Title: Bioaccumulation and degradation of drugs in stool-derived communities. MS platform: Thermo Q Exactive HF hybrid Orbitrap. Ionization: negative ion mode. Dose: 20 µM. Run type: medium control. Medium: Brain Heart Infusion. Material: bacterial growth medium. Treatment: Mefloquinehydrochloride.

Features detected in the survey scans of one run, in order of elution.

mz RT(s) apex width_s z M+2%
215.038 26 8.3e5 2 - -
277.184 26 8.1e5 2 1 -
428.186 26 7.8e5 2 1 -
217.018 26 7.7e5 2 - -
226.018 26 7.7e5 2 - -
201.022 26 7.3e5 2 - -
291.200 26 6.7e5 2 - -
135.970 26 6.6e5 4 - -
153.019 26 6.1e5 2 - -
172.991 26 5.9e5 2 - -
235.926 26 5.8e5 2 - -
224.935 26 5.7e5 2 - -
354.240 26 5.6e5 2 - -
305.216 26 4.7e5 2 - -
249.985 26 4.3e5 2 - -
165.019 26 4.2e5 2 - -
266.964 26 3.8e5 2 - -
299.919 26 3.6e5 2 - -
132.029 26 3.3e5 9 - -
311.169 26 3.3e5 2 - -
329.234 26 3.3e5 2 - -
230.013 26 3.3e5 2 - -
336.859 26 3.1e5 2 - -
188.002 26 2.8e5 2 - -
239.997 26 2.7e5 2 - -
309.044 26 2.4e5 2 - -
325.185 26 2.3e5 4 - -
212.002 26 2.2e5 3 - -
267.010 26 2.1e5 2 - -
188.071 26 2.0e5 4 - -
317.006 26 1.7e5 4 - -
142.995 26 1.5e5 3 - -
233.013 26 1.4e5 2 - -
263.083 26 1.4e5 3 - -
175.002 26 1.3e5 8 - -
165.066 26 1.3e5 4 - -
299.198 26 1.3e5 2 - -
183.848 26 8.6e5 2 - -
175.061 26 7.6e5 3 - -
185.845 26 5.6e5 2 - -
167.046 26 3.1e5 3 - -
252.948 26 2.2e5 2 - -
247.120 26 1.7e5 2 - -
189.931 26 1.6e5 3 - -
214.050 26 1.5e5 5 - -
213.070 27 9.4e5 5 - -
128.948 27 8.8e5 2 - -
173.926 27 3.2e5 3 - -
362.876 27 2.6e5 5 - -
116.920 27 1.5e5 9 - -
195.811 27 1.4e5 2 - -
115.920 27 1.2e6 3 - -
100.933 27 9.4e5 7 - -
187.861 27 8.6e5 3 - -
130.943 27 6.9e5 3 - -
189.858 27 5.3e5 3 - -
255.822 27 4.3e5 2 - -
257.819 27 3.8e5 3 - -
180.899 27 3.2e5 3 - -
128.959 27 2.1e5 3 - -
139.006 27 1.9e5 2 - -
248.922 27 1.9e5 3 - -
197.808 27 1.8e5 2 - -
99.925 27 1.6e5 5 - -
437.291 27 1.4e5 3 - -
94.994 27 1.3e6 5 - -
242.013 27 7.5e5 3 - -
164.836 27 4.8e5 3 - -
146.965 27 3.8e5 3 - -
129.019 27 3.2e5 4 - -
151.051 27 3.0e5 3 - -
256.131 27 2.6e5 8 - -
199.108 27 2.1e5 5 - -
102.956 27 2.0e5 3 - -
119.946 27 1.9e5 2 - -
136.909 27 1.8e5 3 - -
377.086 27 1.6e5 4 - -
359.088 27 1.5e5 3 - -
129.975 27 1.3e5 3 - -
231.089 28 1.4e6 6 1 -
214.087 28 1.3e6 2 1 -
116.928 28 1.2e6 4 - -
187.941 28 6.4e5 11 - -
222.113 28 5.6e5 3 - -
421.187 28 4.9e5 3 - -
215.033 28 4.2e5 4 - -
198.150 28 4.0e5 2 - -
232.931 28 3.9e5 10 - -
115.003 28 3.4e5 3 - -
167.931 28 3.0e5 2 - -
140.985 28 3.0e5 3 - -
225.061 28 2.4e5 11 - -
204.028 28 2.4e5 2 - -
159.011 28 2.1e5 3 - -
240.911 28 1.8e5 3 - -
261.078 28 1.7e5 3 - -
217.029 28 1.6e5 5 - -
411.158 28 1.6e5 3 - -
170.870 28 1.6e5 3 - -
129.038 28 1.5e5 16 - -
117.928 28 1.5e5 4 - -
221.903 28 1.5e5 4 - -
134.864 28 1.4e5 9 - -
208.098 28 1.1e6 3 1 -
184.134 28 8.3e5 2 - -
189.040 28 5.5e5 4 - -
198.059 28 3.0e5 2 - -
256.192 28 2.8e5 2 - -
150.989 28 2.0e5 2 - -
229.937 28 1.8e5 6 - -
274.109 28 1.7e5 3 - -
101.024 29 1.4e6 1 - -
173.081 29 1.1e6 2 - -
276.124 29 8.2e5 2 - -
172.080 29 8.2e5 2 - -
194.082 29 4.4e5 3 - -
170.118 29 3.7e5 2 - -
152.071 29 2.4e5 3 - -
101.060 29 1.8e5 2 - -
195.066 29 1.3e5 7 - -
159.102 29 1.4e6 3 1 -
138.055 29 1.3e6 3 1 -
313.177 29 1.1e6 3 - -
228.160 29 9.3e5 2 - -
226.108 29 9.0e5 4 1 -
260.096 29 6.1e5 2 - -
112.040 29 4.6e5 2 - -
158.064 29 4.5e5 2 - -
262.109 29 3.8e5 3 - -
206.064 29 3.0e5 2 - -
171.066 29 2.8e5 3 - -
285.071 29 2.2e5 3 - -
255.087 29 2.2e5 3 - -
327.963 29 1.5e5 3 - -
214.145 30 1.3e6 2 - -
268.080 30 1.1e6 3 1 -
401.193 30 8.6e5 3 - -
115.039 30 6.3e5 3 - -
128.107 30 4.1e5 3 - -
182.118 30 3.9e5 3 - -
256.098 30 3.3e5 2 - -
258.051 30 3.0e5 3 - -
325.966 30 2.9e5 2 - -
325.176 30 2.8e5 3 - -
500.262 30 2.7e5 2 - -
186.040 30 2.7e5 2 - -
168.102 30 2.7e5 6 - -
423.176 30 2.6e5 2 - -
242.082 30 2.3e5 3 - -
380.157 30 2.2e5 3 - -
169.050 30 1.7e5 5 - -
249.018 30 1.7e5 6 - -
266.140 30 1.6e5 2 - -
251.140 30 1.6e5 3 - -
335.138 30 1.5e5 2 - -
295.015 30 1.5e5 2 - -
239.140 30 1.4e6 4 1 -
212.093 30 5.7e5 6 - -
341.021 30 5.6e5 3 1 -
145.086 30 5.1e5 3 - -
244.098 30 4.9e5 5 - -
283.076 30 4.5e5 2 - -
300.018 30 3.1e5 3 - -
254.065 30 2.8e5 6 - -
387.178 30 2.7e5 3 - -
154.050 30 2.4e5 6 - -
237.124 30 2.1e5 4 - -
137.035 30 2.1e5 10 - -
233.043 30 2.0e5 3 - -
332.136 30 2.0e5 3 - -
291.105 30 1.8e5 4 - -
157.086 30 1.8e5 3 - -
353.101 30 1.6e5 2 - -
347.161 30 1.6e5 3 - -
369.167 30 1.5e5 3 - -
201.090 30 1.5e5 3 - -
346.023 30 1.4e5 2 - -
232.065 30 1.4e5 5 - -
240.070 30 1.3e5 2 - -
401.230 30 9.4e5 3 1 -
190.087 30 7.8e5 5 - -
262.145 30 7.7e5 3 1 -
239.997 30 2.8e5 2 - -
268.117 30 2.6e5 3 - -
248.093 30 2.3e5 4 - -
336.068 30 1.4e5 3 - -
162.055 31 1.1e6 7 1 -
153.022 31 4.8e5 2 - -
314.122 31 2.9e5 2 - -
248.129 31 2.7e5 3 - -
138.019 31 2.7e5 3 - -
269.060 31 2.5e5 4 - -
435.214 31 2.4e5 2 - -
236.105 31 2.0e5 3 - -
256.119 31 1.8e5 3 - -
246.117 31 1.7e5 3 - -
341.135 31 1.6e5 2 - -
210.113 31 1.6e5 4 - -
327.005 31 1.5e5 5 - -
238.072 31 1.3e5 6 - -
343.049 31 1.2e6 2 - -
172.061 31 9.6e5 3 - -
157.050 31 7.1e5 3 - -
199.058 31 4.8e5 3 - -
194.996 31 4.0e5 2 - -
387.214 31 3.0e5 2 - -
201.113 31 2.2e5 2 - -
231.160 31 2.1e5 3 - -
194.045 31 2.1e5 9 - -
194.988 31 2.0e5 14 - -
331.133 31 1.6e5 3 - -
114.092 31 1.4e5 6 - -
188.998 31 1.3e5 11 - -
187.097 32 1.5e6 3 - -
128.948 32 1.1e6 2 - -
225.124 32 9.4e5 5 1 -
285.146 32 9.0e5 5 1 -
354.240 32 7.9e5 3 1 -
255.172 32 6.2e5 5 1 -
235.080 32 5.2e5 6 - -
259.192 32 4.5e5 2 - -
230.996 32 4.1e5 4 - -
174.059 32 3.9e5 7 - -
391.034 32 3.9e5 2 - -
269.114 32 3.6e5 6 - -
143.034 32 3.2e5 4 - -
297.146 32 2.8e5 5 - -
292.119 32 2.7e5 5 - -
92.995 32 2.5e5 24 - -
269.187 32 2.5e5 3 - -
267.135 32 2.4e5 5 - -
119.975 32 2.3e5 2 - -
396.214 32 2.2e5 3 - -
232.101 32 2.2e5 4 - -
388.225 32 2.2e5 3 - -
157.067 32 2.1e5 3 - -
199.097 32 1.8e5 3 - -
139.039 32 1.8e5 3 - -
250.120 32 1.7e5 3 - -
181.061 32 1.7e5 5 - -
333.146 32 1.6e5 4 - -
79.956 32 1.5e5 4 - -
109.040 32 1.4e5 6 - -
127.039 32 1.5e6 4 - -
271.130 32 9.3e5 6 1 33
139.003 32 7.1e5 3 - -
110.024 32 5.7e5 2 - -
152.035 32 4.8e5 2 - -
93.034 32 4.7e5 4 - -
230.082 32 4.6e5 7 - -
283.130 32 4.3e5 5 - -
214.072 32 4.1e5 7 - -
178.050 32 3.7e5 5 - -
253.002 32 2.7e5 2 - -
289.156 32 2.4e5 7 - -
464.163 32 2.2e5 3 - -
254.103 32 2.0e5 6 - -
322.177 32 1.9e5 6 - -
302.140 32 1.6e5 6 - -
213.993 32 1.5e5 4 - -
290.104 32 1.5e5 6 - -
271.021 32 1.4e5 19 - -
238.108 33 1.4e6 5 1 -
177.040 33 4.5e5 5 - -
512.148 33 3.5e5 3 - -
273.088 33 3.3e5 6 - -
253.119 33 3.1e5 4 - -
242.103 33 2.0e5 5 - -
272.000 33 2.0e5 3 - -
182.045 33 1.9e5 4 - -
203.128 33 1.7e5 2 - -
466.160 33 1.7e5 2 - -
99.044 33 1.7e5 2 - -
355.092 33 1.6e5 2 - -
230.140 33 1.6e5 3 - -
202.929 33 1.6e5 3 - -
223.109 33 1.5e5 7 - -
139.006 33 1.4e5 4 - -
229.127 33 1.3e5 3 - -
203.073 33 1.3e5 3 - -
355.128 33 4.0e5 3 - -
383.202 33 3.5e5 6 - -
188.897 33 3.3e5 2 - -
329.233 33 3.2e5 3 - -
299.198 33 2.9e5 3 - -
340.224 33 2.9e5 5 - -
241.156 33 2.6e5 6 - -
358.166 33 2.3e5 7 - -
190.894 33 2.0e5 2 - -
396.250 33 2.0e5 3 - -
252.948 33 1.7e5 5 - -
245.094 33 1.7e5 2 - -
319.166 33 1.7e5 6 - -
399.176 33 1.6e5 4 - -
123.056 33 1.4e5 2 - -
126.019 33 7.8e5 2 - -
242.013 33 6.7e5 4 - -
173.081 33 6.2e5 4 - -
330.135 33 6.1e5 2 - -
224.093 33 4.9e5 6 - -
71.013 33 4.0e5 5 - -
124.040 33 3.7e5 8 - -
309.146 33 3.6e5 3 - -
164.986 33 2.5e5 6 - -
352.188 33 2.0e5 4 - -
315.099 33 1.9e5 6 - -
196.098 33 1.7e5 7 - -
272.170 33 1.6e5 5 - -
385.160 33 1.4e5 5 - -
285.182 34 7.4e5 5 1 -
182.009 34 6.1e5 5 - -
250.109 34 5.0e5 4 1 -
146.053 34 3.7e5 3 - -
309.125 34 2.4e5 3 - -
339.156 34 2.2e5 6 - -
143.071 34 2.0e5 9 - -
437.291 34 1.8e5 3 - -
278.140 34 1.8e5 6 - -
371.143 34 1.7e5 7 - -
341.112 34 1.6e5 5 - -
274.109 34 1.5e5 3 - -
266.016 34 1.5e5 3 - -
213.038 34 1.5e5 2 - -
217.072 34 1.4e5 4 - -
95.024 34 8.7e5 4 - -
167.034 34 7.4e5 4 - -
153.030 34 7.2e5 2 - -
275.140 34 5.5e5 3 - -
166.050 34 3.9e5 5 - -
185.042 34 3.3e5 5 - -
286.141 34 2.0e5 6 - -
305.151 34 1.7e5 7 - -
205.073 35 3.7e5 5 - -
249.008 35 2.0e5 2 - -
275.039 35 1.3e5 3 - -
271.167 35 9.9e5 6 - -
197.045 35 7.1e5 7 - -
216.980 35 4.8e5 5 - -
147.044 35 2.4e5 5 - -
143.051 35 2.4e5 4 - -
257.984 35 2.1e5 4 - -
278.104 35 1.9e5 6 - -
329.172 35 1.7e5 6 - -
258.098 35 1.5e5 6 - -
179.046 35 1.4e5 4 - -
94.029 35 1.3e5 11 - -
419.230 35 1.3e5 4 - -
255.129 36 1.3e6 5 - -
159.066 36 5.3e5 4 - -
279.109 36 3.7e5 3 - -
244.029 36 3.1e5 3 - -
207.051 36 3.0e5 5 - -
317.172 36 2.8e5 5 - -
112.963 36 2.4e5 3 - -
333.028 36 2.1e5 3 - -
326.209 36 1.7e5 4 - -
199.978 36 1.7e5 4 - -
245.096 36 1.7e5 2 - -
245.007 36 1.6e5 4 - -
301.091 36 1.5e5 2 - -
71.049 36 1.4e5 4 - -
227.104 36 1.4e5 9 - -
197.022 36 1.4e5 3 - -
295.130 36 1.4e5 7 - -
260.970 36 1.0e6 3 - -
229.033 36 8.9e5 3 - -
220.098 36 8.0e5 6 - -
323.099 36 6.3e5 2 - -
249.153 36 3.6e5 5 - -
198.077 36 3.6e5 8 - -
202.072 36 2.7e5 5 - -
199.072 36 2.6e5 3 - -
301.974 36 2.4e5 3 - -
377.018 36 2.4e5 2 - -
184.043 36 1.8e5 5 - -
345.081 36 1.7e5 2 - -
250.942 36 1.7e5 2 - -
224.056 36 1.6e5 6 - -
264.018 36 1.6e5 11 - -
297.082 36 1.4e5 2 - -
227.092 36 1.3e5 3 - -
61.987 36 1.5e6 4 - -
382.199 36 1.4e6 6 - -
305.114 36 1.3e6 6 1 -
186.023 36 1.3e6 5 1 -
228.034 36 5.3e5 8 - -
295.085 36 4.1e5 3 - -
421.162 36 2.6e5 3 - -
274.093 36 2.5e5 5 - -
108.045 36 2.4e5 7 - -
331.178 36 1.9e5 8 - -
334.151 36 1.8e5 3 - -
290.161 36 1.6e5 3 - -
303.139 36 1.6e5 4 - -
175.097 36 1.3e5 4 - -
142.032 37 1.1e6 5 - -
257.114 37 8.1e5 5 - -
128.071 37 2.9e5 7 - -
212.038 37 2.5e5 5 - -
123.019 37 2.3e5 4 - -
